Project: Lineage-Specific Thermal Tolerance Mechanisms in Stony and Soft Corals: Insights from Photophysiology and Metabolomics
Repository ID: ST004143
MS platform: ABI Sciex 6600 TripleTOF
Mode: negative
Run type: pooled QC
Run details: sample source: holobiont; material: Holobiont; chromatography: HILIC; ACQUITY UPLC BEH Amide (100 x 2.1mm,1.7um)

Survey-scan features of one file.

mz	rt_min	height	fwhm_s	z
804.465	6.19	1.8e6	5	2
1121.855	6.19	1.8e6	5	-
881.408	6.19	1.8e6	5	2
994.887	6.19	1.7e6	5	-
751.483	6.19	1.7e6	3	-
832.984	6.19	1.6e6	4	-
758.403	6.19	1.6e6	6	-
883.863	6.19	1.6e6	6	-
957.848	6.19	1.6e6	6	-
845.466	6.19	1.6e6	3	-
537.017	6.19	1.6e6	5	-
970.924	6.19	1.6e6	5	-
545.973	6.19	1.5e6	5	-
1162.856	6.19	1.5e6	5	-
569.934	6.19	1.5e6	6	-
979.950	6.19	1.5e6	4	-
770.978	6.19	1.5e6	3	-
452.014	6.19	1.5e6	5	-
1145.817	6.19	1.4e6	5	-
167.008	6.19	1.4e6	5	-
1022.813	6.19	1.4e6	6	-
963.411	6.19	1.3e6	7	-
1096.886	6.19	1.3e6	5	-
672.436	6.19	1.3e6	5	-
987.374	6.19	1.3e6	5	-
872.385	6.19	1.3e6	5	-
917.942	6.19	1.2e6	7	-
725.419	6.19	1.2e6	5	-
1076.890	6.19	1.2e6	4	-
82.112	6.19	1.1e6	4	-
877.443	6.19	1.0e6	7	-
689.476	6.19	1.0e6	4	-
654.893	6.19	9.8e5	5	-
185.018	6.19	9.8e5	6	-
206.005	6.19	9.7e5	7	-
1133.837	6.19	9.7e5	5	-
607.473	6.19	9.2e5	4	-
1092.834	6.19	9.2e5	7	2
557.979	6.19	9.2e5	6	-
374.005	6.19	9.1e5	5	-
834.845	6.19	8.7e5	7	-
1150.876	6.19	8.5e5	7	-
1130.966	6.19	8.4e5	5	-
995.389	6.19	8.3e5	5	-
977.846	6.19	7.7e5	7	-
913.387	6.19	7.4e5	7	-
377.977	6.19	6.9e5	9	-
124.002	6.20	1.4e7	3	-
720.951	6.20	5.7e6	7	-
871.881	6.20	3.3e6	5	-
791.982	6.20	2.9e6	5	2
962.910	6.20	2.8e6	5	-
630.932	6.20	2.6e6	6	-
807.421	6.20	2.2e6	5	-
710.481	6.20	2.1e6	4	-
848.424	6.20	2.1e6	4	-
478.975	6.20	2.1e6	6	-
869.427	6.20	2.0e6	4	2
799.404	6.20	1.9e6	5	2
822.864	6.20	1.9e6	7	-
642.913	6.20	1.7e6	7	-
451.984	6.20	1.6e6	7	-
1051.834	6.20	1.5e6	5	-
1063.814	6.20	1.5e6	6	-
209.004	6.20	1.4e6	6	-
778.401	6.20	1.4e6	5	-
922.408	6.20	1.3e6	6	-
852.386	6.20	1.3e6	8	-
589.930	6.20	1.3e6	5	-
463.012	6.20	1.3e6	10	-
664.420	6.20	1.2e6	6	-
288.008	6.20	1.2e6	7	-
436.019	6.20	9.5e5	7	-
781.863	6.20	9.4e5	7	-
675.899	6.21	2.2e6	7	-
352.945	6.22	2.7e6	9	-
270.943	6.23	1.1e6	10	-
100.986	6.23	7.1e5	8	-
381.009	6.25	1.3e6	17	-
193.036	6.26	6.9e5	25	-
367.112	6.27	1.1e6	3	-
301.141	6.27	7.3e5	3	-
345.131	6.27	6.4e5	3	-
236.114	6.28	2.6e6	3	-
486.250	6.28	1.2e6	4	1
310.151	6.28	1.0e6	3	-
115.040	6.29	8.0e5	28	-
110.000	6.29	7.9e5	113	-
145.062	6.30	8.2e5	19	-
99.020	6.31	9.9e6	8	-
126.971	6.31	3.3e6	121	-
242.080	6.34	1.6e6	4	-
104.035	6.37	1.2e6	17	-
149.995	6.38	6.3e6	125	-
332.034	6.38	8.0e5	5	-
146.046	6.39	1.1e7	5	1
267.072	6.39	3.0e6	3	-
168.028	6.39	2.7e6	5	-
128.035	6.39	1.9e6	7	-
102.056	6.39	1.5e6	5	-
250.031	6.39	1.5e6	5	-
118.005	6.39	1.2e6	108	-
103.004	6.39	1.1e6	13	-
106.005	6.41	6.1e5	105	-
214.049	6.43	5.6e6	3	-
101.024	6.43	9.5e5	32	-
87.009	6.44	2.4e6	11	-
125.024	6.44	6.1e5	6	-
177.041	6.45	2.0e6	15	1
159.030	6.45	1.0e6	31	-
129.019	6.45	7.7e5	27	-
195.051	6.45	6.6e5	25	-
99.020	6.48	1.0e7	14	-
117.021	6.48	9.6e5	127	-
161.046	6.49	6.3e6	7	1
74.025	6.49	1.0e6	123	-
222.062	6.49	1.0e6	7	-
144.067	6.49	7.8e5	20	-
239.077	6.50	1.4e7	5	1
278.981	6.50	2.1e6	7	1
359.120	6.50	1.3e6	4	-
215.033	6.50	9.8e5	7	-
87.020	6.51	5.6e6	27	-
341.109	6.53	2.4e6	3	1
401.130	6.53	1.4e6	4	-
273.038	6.54	2.8e6	3	-
121.004	6.54	6.6e5	116	-
91.030	6.55	6.3e6	14	-
134.000	6.55	1.2e6	127	-
131.036	6.57	8.8e5	124	-
116.929	6.58	1.1e7	20	-
128.968	6.58	1.2e6	104	1
650.980	6.58	6.8e5	25	-
272.883	6.59	2.5e6	17	-
196.904	6.59	1.1e6	17	-
99.020	6.61	1.0e7	3	-
91.030	6.61	6.3e6	13	-
118.041	6.61	9.4e5	139	-
568.977	6.61	6.6e5	23	-
159.894	6.61	6.2e5	7	-
114.934	6.61	6.2e5	18	-
240.871	6.62	4.2e6	7	-
238.870	6.62	3.2e6	7	-
234.872	6.62	2.8e6	7	-
239.871	6.62	1.9e6	7	-
242.873	6.62	1.7e6	6	-
503.162	6.62	1.3e6	3	1
162.894	6.62	1.0e6	6	-
237.871	6.63	2.8e6	7	-
236.870	6.63	1.8e6	6	-
141.017	6.64	8.2e6	12	-
299.006	6.67	1.4e6	52	-
447.035	6.67	1.1e6	23	1
463.012	6.68	1.2e6	21	-
365.032	6.69	1.1e6	21	1
283.029	6.70	1.5e6	47	1
374.992	6.71	6.4e5	15	-
749.236	6.72	9.4e5	4	1
628.986	6.72	6.5e5	17	-
99.020	6.73	9.6e6	9	-
359.015	6.73	9.6e5	14	1
172.958	6.74	3.9e6	31	-
164.035	6.74	6.3e5	31	-
83.025	6.75	1.4e7	6	-
195.906	6.78	3.7e6	17	-
117.929	6.78	1.4e6	20	-
282.948	6.78	1.3e6	3	-
260.954	6.78	9.4e5	3	-
358.934	6.78	6.2e5	3	-
98.956	6.79	3.0e6	2	-
163.025	6.79	2.6e6	7	-
200.945	6.79	2.0e6	3	-
276.931	6.79	1.1e6	4	-
236.990	6.79	9.0e5	30	-
176.934	6.80	1.6e6	7	-
261.836	6.81	1.3e6	3	-
336.846	6.81	1.1e6	4	-
352.823	6.81	7.9e5	3	-
259.839	6.82	1.1e7	3	-
176.917	6.82	8.1e6	4	-
336.859	6.82	6.1e6	4	-
236.884	6.82	6.1e6	4	-
330.842	6.82	5.2e6	3	-
97.959	6.82	4.9e6	4	-
314.864	6.82	4.9e6	3	1
456.810	6.82	4.7e6	3	-
450.792	6.82	4.0e6	3	-
434.814	6.82	3.8e6	3	-
179.883	6.82	3.5e6	4	-
195.927	6.82	3.3e6	3	-
79.957	6.82	2.7e6	3	-
178.951	6.82	2.6e6	5	-
576.760	6.82	2.5e6	3	-
118.942	6.82	2.4e6	5	-
570.743	6.82	2.0e6	3	-
254.894	6.82	1.8e6	4	-
218.905	6.82	1.6e6	3	-
260.839	6.82	1.6e6	3	-
712.668	6.82	1.1e6	3	-
734.651	6.82	1.1e6	3	-
592.724	6.82	1.0e6	3	-
854.601	6.82	9.3e5	3	-
338.854	6.82	8.8e5	3	-
254.950	6.82	8.5e5	4	-
178.913	6.82	8.1e5	3	-
292.896	6.82	7.5e5	4	-
276.841	6.82	7.0e5	7	-
332.838	6.82	6.8e5	3	-
198.919	6.82	6.1e5	3	-
79.030	6.83	3.6e6	7	-
358.828	6.83	2.2e6	3	-
494.755	6.83	1.3e6	3	-
360.805	6.83	9.7e5	4	-
142.041	6.83	7.1e5	131	-
472.774	6.83	6.7e5	3	-
87.020	6.84	5.3e6	13	-
358.841	6.84	4.9e6	4	-
380.823	6.84	3.5e6	3	-
374.806	6.84	2.1e6	3	-
620.721	6.84	1.8e6	4	-
205.000	6.84	1.8e6	125	-
636.688	6.84	1.3e6	3	-
614.705	6.84	1.3e6	3	-
598.739	6.84	1.2e6	5	-
516.740	6.84	8.0e5	5	-
658.668	6.84	7.0e5	4	-
844.602	6.84	6.7e5	3	-
721.647	6.84	6.6e5	4	-
926.561	6.84	6.2e5	3	-
500.774	6.85	1.0e7	3	-
740.671	6.85	3.2e6	3	-
762.650	6.85	2.9e6	3	-
718.690	6.85	2.4e6	2	-
784.631	6.85	1.7e6	3	-
1002.549	6.85	1.4e6	3	-
778.619	6.85	1.3e6	3	-
781.625	6.85	1.3e6	4	-
890.582	6.85	1.3e6	3	-
882.598	6.85	1.2e6	3	-
770.631	6.85	1.2e6	3	-
642.701	6.85	1.2e6	4	-
904.578	6.85	1.2e6	4	-
710.657	6.85	1.1e6	3	-
912.562	6.85	1.1e6	4	-
756.637	6.85	1.1e6	3	-
759.643	6.85	1.1e6	3	-
699.666	6.85	9.9e5	3	-
901.573	6.85	9.0e5	3	-
898.567	6.85	8.9e5	2	-
792.615	6.85	8.5e5	3	1
1021.521	6.85	7.8e5	4	-
920.547	6.85	6.8e5	3	-
1046.510	6.85	6.7e5	5	-
1018.514	6.85	6.4e5	4	-
639.691	6.85	6.3e5	3	-
196.885	6.86	1.0e7	6	-
91.030	6.86	6.3e6	13	-
522.757	6.86	4.0e6	4	-
158.925	6.86	3.9e6	4	-
112.015	6.86	3.1e6	15	-
320.882	6.86	1.7e6	5	1
175.937	6.86	1.6e6	7	-
1024.530	6.86	1.5e6	3	-
197.885	6.86	1.3e6	6	-
773.638	6.86	1.1e6	3	-
650.682	6.86	1.1e6	3	-
156.927	6.86	1.0e6	7	-
249.876	6.86	9.3e5	3	-
159.938	6.86	9.2e5	4	-
78.958	6.86	8.2e5	3	-
800.601	6.86	8.1e5	3	-
1040.499	6.86	7.3e5	3	-
257.866	6.86	6.4e5	4	-
194.891	6.86	6.3e5	6	-
653.689	6.86	6.2e5	5	-
260.874	6.88	1.1e7	5	-
99.020	6.88	1.0e7	11	-
316.869	6.88	7.1e6	3	-
298.859	6.88	6.4e6	3	1
544.736	6.88	1.0e6	4	-
73.041	6.88	9.2e5	248	-
538.721	6.88	8.8e5	3	-
530.731	6.88	6.7e5	3	-
560.701	6.88	6.7e5	3	-
268.856	6.88	6.3e5	5	-
803.604	6.88	6.2e5	3	-
282.856	6.89	3.4e6	7	-
342.864	6.89	2.2e6	8	1
429.125	6.89	9.3e5	3	-
566.707	6.90	6.1e5	5	-
364.859	6.91	1.4e6	9	-
240.871	6.91	1.2e6	13	-
424.867	6.91	1.2e6	11	-
237.871	6.91	9.0e5	9	-
242.873	6.91	6.3e5	6	-
238.871	6.92	9.5e5	13	-
225.099	6.93	1.5e6	7	1
440.845	6.93	9.1e5	11	-
236.990	6.93	8.3e5	74	-
234.872	6.93	7.9e5	10	-
446.862	6.93	6.2e5	9	-
82.030	6.94	2.6e6	24	-
522.848	6.94	6.1e5	15	-
79.030	6.95	3.4e6	6	-
112.015	6.95	3.1e6	11	-
82.041	7.00	4.0e6	5	-
333.059	7.00	2.7e6	3	-
124.052	7.02	1.7e6	40	-
141.017	7.03	5.2e6	3	-
106.041	7.03	4.4e6	119	-
415.146	7.04	6.4e6	4	1
112.015	7.09	2.9e6	8	-
82.041	7.10	4.1e6	9	-
99.020	7.12	9.8e6	12	-
141.017	7.12	6.0e6	23	1
91.030	7.12	5.7e6	13	-
447.035	7.12	8.0e5	86	-
177.041	7.12	7.4e5	70	-
82.030	7.15	2.5e6	3	-
99.020	7.17	9.9e6	3	-
116.025	7.23	2.1e6	17	-
79.030	7.25	3.0e6	3	-
112.015	7.25	2.9e6	5	-
79.030	7.28	3.1e6	3	-
116.929	7.30	1.3e7	38	-
82.041	7.31	4.1e6	9	-
82.030	7.32	2.3e6	3	-
112.015	7.34	2.9e6	5	-
381.009	7.34	9.9e5	94	1
85.006	7.34	9.6e5	3	-
341.109	7.36	1.3e6	5	-
113.036	7.41	2.0e6	25	-
83.025	7.42	1.4e7	3	-
82.041	7.42	4.1e6	4	-
79.030	7.43	3.1e6	9	-
115.051	7.45	2.5e6	19	-
116.025	7.45	2.2e6	7	-
463.012	7.46	8.0e5	78	-
99.020	7.47	9.9e6	5	-
82.030	7.48	2.4e6	7	-
87.020	7.52	4.9e6	13	-
114.020	7.52	1.5e6	31	-
112.015	7.53	3.1e6	7	-
116.025	7.53	2.0e6	4	-
90.010	7.54	1.5e6	62	-
79.030	7.55	3.2e6	9	-
98.025	7.56	2.1e6	56	-
82.041	7.57	4.2e6	5	-
99.020	7.59	9.8e6	6	-
110.036	7.59	4.1e6	95	-
112.015	7.59	2.9e6	4	-
91.030	7.61	5.7e6	37	-
82.030	7.61	2.6e6	9	-
83.025	7.62	1.4e7	5	-
79.030	7.63	3.1e6	6	-
82.041	7.65	4.0e6	8	-
99.020	7.67	9.6e6	7	-
141.017	7.69	5.6e6	99	-
82.030	7.70	2.3e6	7	-
85.006	7.70	8.9e5	3	-
100.004	7.73	1.7e6	5	-
116.025	7.74	2.0e6	24	-
79.030	7.75	3.1e6	11	-
114.020	7.75	1.4e6	11	-
99.020	7.76	9.9e6	3	-
299.006	7.79	1.6e6	112	-
99.020	7.82	9.8e6	9	-
112.015	7.82	2.9e6	5	-
115.051	7.83	2.4e6	4	-
122.036	7.84	1.3e6	27	-
82.030	7.85	2.4e6	7	-
114.020	7.85	1.4e6	3	-
168.015	7.85	7.0e5	121	-
114.020	7.88	1.6e6	5	-
82.030	7.92	2.3e6	3	-
100.004	7.92	1.8e6	12	-
365.032	7.92	9.2e5	99	-
87.020	7.94	4.2e6	3	-
79.030	7.94	2.9e6	13	-
82.041	7.95	4.0e6	16	-
113.036	7.95	1.8e6	6	-
99.020	7.96	9.5e6	3	-
115.051	7.97	2.5e6	9	-
82.030	7.98	2.4e6	5	1
100.004	7.98	1.8e6	7	-
283.029	7.98	1.6e6	176	-
114.020	7.98	1.5e6	3	-
374.992	7.99	2.1e6	156	-
456.996	7.99	6.3e5	95	-
115.051	8.00	2.4e6	5	-
113.036	8.00	1.7e6	9	-
85.006	8.02	7.9e5	3	-
184.010	8.05	3.8e6	176	-
99.020	8.06	9.6e6	8	-
75.009	8.06	1.9e6	34	-
114.020	8.06	1.5e6	7	-
523.021	8.07	7.7e5	90	-
112.015	8.10	2.7e6	8	-
79.030	8.10	2.7e6	6	-
115.051	8.10	2.3e6	9	-
